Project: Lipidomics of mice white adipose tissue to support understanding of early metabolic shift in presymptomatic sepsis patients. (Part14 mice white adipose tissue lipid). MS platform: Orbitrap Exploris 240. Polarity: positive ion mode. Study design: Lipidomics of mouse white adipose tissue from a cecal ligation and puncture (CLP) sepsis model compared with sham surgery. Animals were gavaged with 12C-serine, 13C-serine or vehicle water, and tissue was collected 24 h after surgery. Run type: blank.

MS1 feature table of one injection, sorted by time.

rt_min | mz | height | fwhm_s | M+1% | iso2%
15.46 | 617.549 | 5.3e4 | 9 | - | -
15.46 | 703.507 | 5.3e4 | 22 | - | -
15.48 | 1040.632 | 8.0e4 | 68 | - | -
15.48 | 818.593 | 7.1e4 | 33 | - | -
15.48 | 695.520 | 5.0e4 | 6 | - | -
15.48 | 595.372 | 4.8e4 | 3 | - | -
15.50 | 680.693 | 9.1e4 | 9 | 46 | -
15.51 | 701.860 | 5.6e4 | 21 | - | -
15.51 | 700.521 | 5.3e4 | 7 | - | -
15.52 | 724.717 | 1.0e5 | 11 | 52 | -
15.53 | 746.699 | 8.0e4 | 5 | - | -
15.53 | 653.408 | 6.1e4 | 22 | - | -
15.53 | 798.928 | 5.0e4 | 9 | - | -
15.55 | 623.803 | 6.9e4 | 4 | - | -
15.55 | 837.620 | 6.3e4 | 4 | - | -
15.55 | 876.638 | 5.8e4 | 6 | - | -
15.55 | 726.660 | 5.3e4 | 14 | - | -
15.56 | 777.577 | 8.2e4 | 4 | - | -
15.56 | 830.608 | 5.4e4 | 3 | - | -
15.56 | 875.987 | 4.7e4 | 6 | - | -
15.56 | 251.185 | 4.7e4 | 34 | - | -
15.57 | 991.736 | 5.0e4 | 7 | - | -
15.57 | 710.520 | 4.9e4 | 9 | - | -
15.59 | 818.276 | 6.2e4 | 13 | - | -
15.59 | 865.632 | 5.6e4 | 7 | - | -
15.59 | 718.531 | 5.0e4 | 7 | - | -
15.59 | 850.627 | 4.6e4 | 5 | - | -
15.60 | 856.723 | 5.9e4 | 13 | - | -
15.61 | 743.546 | 6.5e4 | 12 | - | -
15.62 | 894.662 | 7.1e4 | 5 | - | -
15.62 | 861.679 | 5.2e4 | 8 | - | -
15.62 | 772.569 | 4.8e4 | 5 | - | -
15.63 | 1068.350 | 1.2e5 | 5 | 104 | 110
15.64 | 725.527 | 6.5e4 | 7 | - | -
15.64 | 914.677 | 6.0e4 | 29 | - | -
15.64 | 624.236 | 6.0e4 | 41 | - | -
15.64 | 835.617 | 5.8e4 | 18 | - | -
15.66 | 745.548 | 1.1e5 | 5 | - | -
15.66 | 834.615 | 5.9e4 | 9 | - | -
15.66 | 898.665 | 5.8e4 | 9 | - | -
